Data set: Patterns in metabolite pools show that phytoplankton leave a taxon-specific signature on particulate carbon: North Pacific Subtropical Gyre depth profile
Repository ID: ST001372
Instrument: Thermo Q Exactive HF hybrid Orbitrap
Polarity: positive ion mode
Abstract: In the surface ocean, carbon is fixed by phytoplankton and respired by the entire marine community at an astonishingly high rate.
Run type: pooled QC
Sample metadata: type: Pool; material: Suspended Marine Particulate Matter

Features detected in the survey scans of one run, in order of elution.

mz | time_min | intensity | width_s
147.113 | 3.31 | 3.7e4 | 14
114.111 | 3.31 | 3.4e4 | 13
214.116 | 3.32 | 6.0e4 | 5
171.102 | 3.32 | 5.8e4 | 6
433.531 | 3.32 | 4.4e4 | 8
129.128 | 3.32 | 4.3e4 | 51
427.379 | 3.32 | 3.9e4 | 10
99.513 | 3.32 | 3.5e4 | 6
100.059 | 3.33 | 6.0e4 | 161
137.107 | 3.34 | 4.0e4 | 31
164.082 | 3.35 | 3.6e4 | 10
227.201 | 3.35 | 3.5e4 | 27
142.061 | 3.35 | 1.0e5 | 177
115.123 | 3.35 | 7.2e4 | 141
144.113 | 3.36 | 3.8e5 | 163
158.093 | 3.36 | 2.9e5 | 162
141.047 | 3.36 | 2.5e5 | 2
156.077 | 3.36 | 2.3e5 | 160
130.134 | 3.36 | 1.5e5 | 182
185.103 | 3.36 | 5.5e4 | 148
129.055 | 3.36 | 5.3e4 | 9
313.128 | 3.36 | 4.0e4 | 4
112.967 | 3.36 | 8.4e4 | 192
109.076 | 3.37 | 4.6e5 | 192
156.113 | 3.37 | 9.7e4 | 165
171.124 | 3.37 | 5.9e4 | 57
118.062 | 3.37 | 4.2e4 | 7
299.258 | 3.37 | 4.1e4 | 72
184.072 | 3.37 | 3.5e4 | 22
185.140 | 3.37 | 8.9e4 | 155
171.101 | 3.37 | 4.9e4 | 5
125.108 | 3.37 | 4.3e4 | 87
96.069 | 3.37 | 3.8e4 | 46
304.691 | 3.38 | 3.6e4 | 5
211.119 | 3.39 | 7.7e4 | 146
358.209 | 3.39 | 4.0e4 | 3
137.082 | 3.40 | 2.7e5 | 180
216.096 | 3.40 | 1.7e5 | 11
131.045 | 3.40 | 1.5e5 | 165
433.030 | 3.40 | 1.3e5 | 33
214.115 | 3.40 | 5.4e4 | 3
113.108 | 3.41 | 5.3e5 | 187
127.039 | 3.41 | 5.2e5 | 1
127.106 | 3.41 | 1.6e5 | 173
215.114 | 3.41 | 3.6e4 | 47
179.129 | 3.41 | 3.6e4 | 50
107.061 | 3.42 | 8.8e4 | 169
101.108 | 3.42 | 8.1e4 | 161
169.109 | 3.42 | 7.9e4 | 111
245.096 | 3.42 | 5.1e4 | 8
159.102 | 3.42 | 4.2e4 | 4
173.117 | 3.42 | 3.9e4 | 2
169.145 | 3.42 | 1.8e5 | 169
112.095 | 3.42 | 1.0e5 | 170
138.103 | 3.43 | 2.7e5 | 183
195.550 | 3.44 | 3.5e4 | 4
115.051 | 3.45 | 5.6e5 | 199
167.027 | 3.45 | 1.7e5 | 4
97.515 | 3.45 | 3.4e4 | 17
222.721 | 3.45 | 4.1e4 | 75
313.144 | 3.45 | 3.9e4 | 113
214.901 | 3.46 | 4.8e4 | 3
213.283 | 3.46 | 4.7e4 | 10
138.055 | 3.46 | 3.9e4 | 12
213.149 | 3.46 | 3.8e4 | 14
172.170 | 3.46 | 3.6e4 | 46
148.019 | 3.47 | 4.0e4 | 143
217.105 | 3.47 | 3.7e4 | 16
214.064 | 3.47 | 4.9e4 | 2
232.120 | 3.48 | 3.4e4 | 3
163.039 | 3.49 | 2.1e5 | 9
181.108 | 3.49 | 1.5e5 | 171
183.088 | 3.49 | 4.8e4 | 107
181.050 | 3.50 | 4.1e4 | 9
110.080 | 3.50 | 3.7e4 | 23
100.051 | 3.51 | 9.5e4 | 215
154.134 | 3.51 | 8.9e4 | 166
195.088 | 3.51 | 3.0e5 | 267
141.047 | 3.51 | 2.2e5 | 3
200.038 | 3.51 | 1.8e5 | 2
113.024 | 3.51 | 1.4e5 | 2
119.061 | 3.51 | 9.3e4 | 2
145.050 | 3.51 | 7.3e4 | 3
141.085 | 3.51 | 7.1e4 | 165
213.019 | 3.51 | 6.4e4 | 3
171.102 | 3.51 | 5.9e4 | 5
141.077 | 3.51 | 5.5e4 | 164
240.181 | 3.51 | 4.8e4 | 45
143.034 | 3.51 | 4.8e4 | 2
129.055 | 3.51 | 4.6e4 | 11
99.092 | 3.52 | 4.4e5 | 175
139.098 | 3.52 | 3.5e5 | 171
128.082 | 3.52 | 2.6e5 | 184
173.117 | 3.52 | 4.0e4 | 4
132.102 | 3.52 | 3.9e4 | 10
175.097 | 3.52 | 3.6e4 | 5
176.014 | 3.52 | 3.6e4 | 20
167.129 | 3.53 | 3.5e5 | 170
150.103 | 3.53 | 2.0e5 | 170
152.118 | 3.53 | 1.8e5 | 167
140.118 | 3.53 | 1.3e5 | 111
152.082 | 3.53 | 8.3e4 | 161
95.061 | 3.53 | 1.2e5 | 182
158.129 | 3.53 | 4.4e4 | 134
200.103 | 3.53 | 3.4e4 | 3
125.091 | 3.54 | 1.0e5 | 171
98.080 | 3.54 | 3.6e4 | 53
130.098 | 3.54 | 2.7e5 | 171
180.124 | 3.54 | 4.4e4 | 50
148.087 | 3.54 | 4.2e4 | 73
163.098 | 3.55 | 9.1e4 | 171
138.066 | 3.56 | 2.2e5 | 199
488.728 | 3.56 | 4.1e4 | 3
129.122 | 3.56 | 6.5e4 | 173
97.515 | 3.56 | 3.6e4 | 4
225.991 | 3.57 | 4.2e4 | 33
168.133 | 3.57 | 3.6e4 | 27
141.114 | 3.58 | 9.9e4 | 174
214.064 | 3.58 | 4.9e4 | 4
436.343 | 3.58 | 3.8e4 | 79
274.090 | 3.58 | 3.7e4 | 15
132.531 | 3.58 | 3.4e4 | 3
216.096 | 3.59 | 1.5e5 | 7
171.101 | 3.59 | 6.4e4 | 3
132.102 | 3.59 | 4.3e4 | 6
265.104 | 3.59 | 3.4e4 | 9
108.056 | 3.59 | 3.4e4 | 23
111.081 | 3.61 | 4.3e4 | 2
251.185 | 3.62 | 6.5e4 | 11
159.102 | 3.62 | 4.8e4 | 5
213.149 | 3.62 | 4.0e4 | 16
208.156 | 3.62 | 3.5e4 | 50
171.101 | 3.62 | 4.3e4 | 7
316.223 | 3.62 | 3.6e4 | 3
432.281 | 3.63 | 8.7e4 | 3
245.096 | 3.63 | 4.3e4 | 3
238.130 | 3.63 | 3.5e4 | 1
124.041 | 3.64 | 1.7e5 | 6
94.546 | 3.64 | 1.5e5 | 8
114.559 | 3.64 | 5.7e4 | 15
164.067 | 3.65 | 6.3e5 | 11
125.038 | 3.65 | 1.7e5 | 10
165.068 | 3.65 | 7.6e4 | 8
182.033 | 3.65 | 5.5e4 | 11
169.046 | 3.65 | 4.5e4 | 6
124.044 | 3.65 | 4.4e4 | 16
142.051 | 3.65 | 3.6e4 | 6
204.196 | 3.65 | 3.4e4 | 3
200.991 | 3.66 | 4.5e4 | 28
143.049 | 3.66 | 4.5e4 | 33
183.138 | 3.66 | 3.4e4 | 5
94.547 | 3.67 | 8.4e4 | 7
180.575 | 3.67 | 4.5e4 | 13
186.956 | 3.68 | 1.3e5 | 256
206.045 | 3.68 | 5.1e4 | 4
111.081 | 3.68 | 4.8e4 | 3
158.003 | 3.71 | 7.3e4 | 322
111.522 | 3.71 | 3.9e4 | 16
206.140 | 3.72 | 6.2e4 | 58
123.044 | 3.72 | 3.6e4 | 10
123.046 | 3.72 | 3.6e4 | 6
143.093 | 3.72 | 3.4e4 | 48
211.062 | 3.72 | 4.0e4 | 30
285.205 | 3.72 | 4.0e4 | 2
111.081 | 3.72 | 3.9e4 | 2
250.180 | 3.72 | 3.6e4 | 3
132.102 | 3.72 | 3.6e4 | 4
227.201 | 3.72 | 3.5e4 | 38
141.047 | 3.73 | 2.6e5 | 2
416.249 | 3.73 | 2.0e5 | 3
188.564 | 3.73 | 1.8e5 | 38
216.096 | 3.73 | 1.5e5 | 11
421.205 | 3.73 | 9.2e4 | 3
171.102 | 3.73 | 5.1e4 | 7
354.033 | 3.73 | 4.1e4 | 23
444.281 | 3.73 | 8.9e4 | 3
399.223 | 3.73 | 8.3e4 | 3
178.109 | 3.73 | 5.1e4 | 69
99.014 | 3.73 | 4.5e4 | 14
160.031 | 3.73 | 4.0e4 | 24
216.096 | 3.74 | 1.8e5 | 8
239.089 | 3.74 | 1.3e5 | 4
173.081 | 3.74 | 6.2e4 | 6
234.134 | 3.74 | 5.5e4 | 4
262.165 | 3.75 | 6.2e4 | 5
200.991 | 3.75 | 4.4e4 | 4
217.107 | 3.75 | 2.4e5 | 4
375.163 | 3.75 | 2.0e5 | 3
279.170 | 3.75 | 1.3e5 | 4
335.170 | 3.75 | 1.2e5 | 3
122.072 | 3.76 | 3.9e5 | 198
112.087 | 3.76 | 2.9e5 | 188
165.114 | 3.76 | 2.7e5 | 172
370.207 | 3.76 | 2.4e5 | 3
398.239 | 3.76 | 1.7e5 | 3
142.134 | 3.76 | 5.4e4 | 152
214.064 | 3.76 | 5.3e4 | 6
189.135 | 3.76 | 3.3e4 | 6
151.098 | 3.76 | 8.3e4 | 27
260.186 | 3.76 | 4.9e4 | 4
214.901 | 3.76 | 4.2e4 | 12
213.283 | 3.76 | 4.2e4 | 10
153.114 | 3.77 | 1.1e5 | 59
110.072 | 3.77 | 1.7e5 | 125
136.087 | 3.77 | 1.2e5 | 89
111.081 | 3.78 | 4.7e4 | 2
353.217 | 3.78 | 3.7e4 | 2
200.991 | 3.78 | 4.8e4 | 2
129.055 | 3.78 | 3.5e4 | 3
214.116 | 3.79 | 5.6e4 | 3
195.050 | 3.80 | 4.5e4 | 10
214.064 | 3.81 | 5.4e4 | 17
123.046 | 3.82 | 4.0e4 | 14
99.014 | 3.82 | 3.4e4 | 4
200.991 | 3.83 | 4.6e4 | 2
175.535 | 3.83 | 3.9e4 | 17
216.096 | 3.83 | 1.7e5 | 18
217.107 | 3.83 | 1.0e5 | 4
136.062 | 3.85 | 3.6e5 | 6
335.170 | 3.85 | 6.7e4 | 3
120.056 | 3.85 | 3.5e4 | 50
370.208 | 3.86 | 1.2e5 | 3
375.163 | 3.86 | 8.6e4 | 3
343.137 | 3.86 | 5.2e4 | 4
366.213 | 3.86 | 5.0e4 | 4
214.115 | 3.86 | 4.8e4 | 9
398.239 | 3.86 | 8.5e4 | 3
338.181 | 3.86 | 3.6e4 | 4
115.039 | 3.86 | 3.5e4 | 3
329.150 | 3.87 | 5.8e4 | 3
151.092 | 3.87 | 4.8e4 | 4
111.081 | 3.87 | 3.7e4 | 2
214.901 | 3.87 | 3.7e4 | 3
213.283 | 3.87 | 3.5e4 | 12
200.991 | 3.88 | 4.6e4 | 3
130.008 | 3.89 | 3.7e4 | 104
98.985 | 3.90 | 9.7e4 | 724
111.044 | 3.91 | 4.3e5 | 1
141.047 | 3.91 | 3.0e5 | 1
129.055 | 3.91 | 1.7e5 | 3
109.029 | 3.91 | 1.6e5 | 2
145.050 | 3.91 | 1.5e5 | 3
113.024 | 3.91 | 1.3e5 | 2
183.078 | 3.91 | 7.6e4 | 5
144.066 | 3.91 | 5.4e4 | 12
132.102 | 3.91 | 3.7e4 | 10
223.118 | 3.91 | 3.5e4 | 5
99.014 | 3.91 | 3.5e4 | 4
152.017 | 3.92 | 2.0e5 | 4
188.128 | 3.92 | 8.2e4 | 3
200.991 | 3.92 | 5.3e4 | 3
171.102 | 3.92 | 5.1e4 | 24
170.118 | 3.93 | 8.3e4 | 4
233.186 | 3.93 | 5.4e4 | 4
146.060 | 3.93 | 1.1e5 | 4
142.123 | 3.93 | 7.4e4 | 117
199.133 | 3.94 | 3.4e4 | 23
172.133 | 3.95 | 5.2e4 | 14
217.107 | 3.95 | 3.6e4 | 34
327.142 | 3.97 | 3.7e4 | 2
322.186 | 3.98 | 4.7e4 | 3
214.901 | 3.98 | 3.5e4 | 10
350.218 | 3.98 | 2.2e5 | 3
287.149 | 3.98 | 1.2e5 | 3
131.071 | 3.99 | 3.7e4 | 30
503.770 | 4.01 | 4.2e4 | 1
342.153 | 4.01 | 1.7e5 | 3
365.229 | 4.01 | 5.1e4 | 3
320.171 | 4.02 | 3.4e5 | 3
111.081 | 4.04 | 3.7e4 | 5
212.119 | 4.05 | 3.0e5 | 4
329.150 | 4.05 | 4.8e4 | 3
200.991 | 4.06 | 4.9e4 | 11
111.522 | 4.06 | 3.8e4 | 12
304.166 | 4.08 | 3.5e4 | 3
123.046 | 4.09 | 4.5e4 | 3
111.081 | 4.09 | 3.5e4 | 4
287.149 | 4.10 | 1.0e5 | 4
350.218 | 4.10 | 1.2e5 | 4
328.721 | 4.13 | 3.6e4 | 2
279.171 | 4.14 | 1.4e5 | 4
476.307 | 4.14 | 5.6e4 | 3
338.181 | 4.14 | 3.6e4 | 2
188.564 | 4.15 | 1.4e5 | 3
343.137 | 4.15 | 7.2e4 | 3
366.213 | 4.15 | 3.5e4 | 3
111.044 | 4.17 | 1.6e5 | 1
129.055 | 4.17 | 7.2e4 | 2
109.029 | 4.17 | 5.7e4 | 2
213.019 | 4.19 | 3.9e4 | 6
188.564 | 4.20 | 2.1e5 | 17
320.724 | 4.20 | 1.2e5 | 3
214.115 | 4.20 | 5.3e4 | 22
350.218 | 4.20 | 5.0e4 | 3
262.050 | 4.20 | 3.7e4 | 22
274.090 | 4.20 | 7.1e4 | 16
132.102 | 4.20 | 3.4e4 | 20
144.982 | 4.21 | 1.4e5 | 5
146.980 | 4.21 | 6.2e4 | 4
118.069 | 4.21 | 8.6e4 | 724
160.031 | 4.22 | 3.6e4 | 36
111.021 | 4.23 | 3.5e5 | 10
252.080 | 4.24 | 1.2e5 | 2
123.046 | 4.24 | 5.6e4 | 8
216.096 | 4.24 | 1.4e5 | 23
405.135 | 4.24 | 1.3e5 | 2
382.150 | 4.24 | 8.9e4 | 2
384.162 | 4.24 | 8.7e4 | 3
377.146 | 4.24 | 5.0e4 | 2
488.307 | 4.25 | 2.9e5 | 2
465.231 | 4.25 | 2.5e5 | 3
443.249 | 4.26 | 3.1e5 | 2
171.102 | 4.26 | 4.0e4 | 59
405.176 | 4.26 | 7.7e4 | 3
468.245 | 4.26 | 5.6e4 | 4
214.064 | 4.26 | 4.8e4 | 12
436.343 | 4.26 | 4.2e4 | 85
440.213 | 4.26 | 4.2e4 | 3
153.055 | 4.27 | 7.9e4 | 4
213.283 | 4.27 | 3.7e4 | 6
282.076 | 4.27 | 3.7e4 | 12
214.901 | 4.27 | 3.4e4 | 8
127.039 | 4.28 | 5.7e5 | 1
141.047 | 4.28 | 2.8e5 | 3
111.044 | 4.28 | 1.7e5 | 1
145.050 | 4.28 | 9.9e4 | 1
115.039 | 4.28 | 9.8e4 | 2
109.029 | 4.28 | 6.9e4 | 2
111.081 | 4.28 | 4.2e4 | 8
97.065 | 4.30 | 6.4e4 | 109
111.021 | 4.32 | 3.4e5 | 2
123.046 | 4.33 | 5.2e4 | 5
370.208 | 4.34 | 8.4e4 | 3
474.255 | 4.34 | 3.5e4 | 2
371.132 | 4.35 | 6.8e4 | 2
394.208 | 4.35 | 6.4e4 | 2
111.021 | 4.36 | 3.4e5 | 2
379.197 | 4.36 | 3.5e4 | 3
111.021 | 4.37 | 3.3e5 | 3
123.046 | 4.39 | 4.8e4 | 3
496.223 | 4.40 | 5.3e4 | 3
111.522 | 4.41 | 3.5e4 | 23
421.771 | 4.42 | 3.7e4 | 2
111.021 | 4.43 | 3.7e5 | 2
447.184 | 4.43 | 6.7e4 | 3
470.260 | 4.43 | 4.3e4 | 2
260.128 | 4.44 | 9.4e4 | 2
123.046 | 4.44 | 5.7e4 | 6
214.115 | 4.46 | 3.5e4 | 5
348.156 | 4.47 | 6.7e4 | 3
111.021 | 4.48 | 3.7e5 | 7
216.096 | 4.48 | 9.6e4 | 22
109.524 | 4.48 | 4.3e4 | 3
288.182 | 4.49 | 4.1e4 | 3
111.522 | 4.50 | 3.6e4 | 6
338.181 | 4.51 | 5.7e4 | 3
111.021 | 4.52 | 3.4e5 | 3
359.170 | 4.52 | 7.2e4 | 5
188.564 | 4.52 | 1.7e5 | 14
394.208 | 4.53 | 3.9e4 | 4
301.128 | 4.53 | 3.5e4 | 5
422.239 | 4.54 | 1.1e5 | 3
456.163 | 4.54 | 9.4e4 | 2
442.590 | 4.56 | 3.4e4 | 2
111.021 | 4.57 | 3.4e5 | 2
340.260 | 4.58 | 4.7e4 | 3
127.039 | 4.59 | 5.6e5 | 2
99.045 | 4.60 | 2.7e5 | 3
180.054 | 4.60 | 6.8e4 | 3
382.207 | 4.60 | 5.0e4 | 3
141.047 | 4.60 | 2.9e5 | 2
126.055 | 4.60 | 8.2e4 | 2
396.223 | 4.60 | 7.5e4 | 3
303.144 | 4.60 | 5.5e4 | 3
401.179 | 4.60 | 5.2e4 | 3
364.197 | 4.60 | 4.3e4 | 2
111.021 | 4.61 | 3.3e5 | 2
111.021 | 4.63 | 3.4e5 | 2
419.190 | 4.63 | 3.6e4 | 2
111.522 | 4.64 | 3.4e4 | 3
113.024 | 4.64 | 1.5e5 | 1
111.044 | 4.64 | 1.0e5 | 1
126.055 | 4.64 | 7.4e4 | 1
340.197 | 4.64 | 5.1e4 | 2
112.040 | 4.64 | 3.8e4 | 6
345.152 | 4.64 | 3.4e4 | 2
136.076 | 4.64 | 3.4e4 | 16
123.046 | 4.66 | 5.9e4 | 9
143.040 | 4.67 | 1.9e5 | 276
447.246 | 4.67 | 5.2e4 | 2
542.294 | 4.67 | 4.7e4 | 2
123.049 | 4.68 | 3.9e5 | 48
111.021 | 4.68 | 3.5e5 | 2
234.093 | 4.70 | 1.2e5 | 2
467.180 | 4.70 | 6.1e4 | 2
488.271 | 4.70 | 5.8e4 | 3
403.730 | 4.70 | 3.6e4 | 3
538.270 | 4.71 | 3.6e4 | 2
111.021 | 4.72 | 3.3e5 | 1
156.991 | 4.73 | 1.9e5 | 5
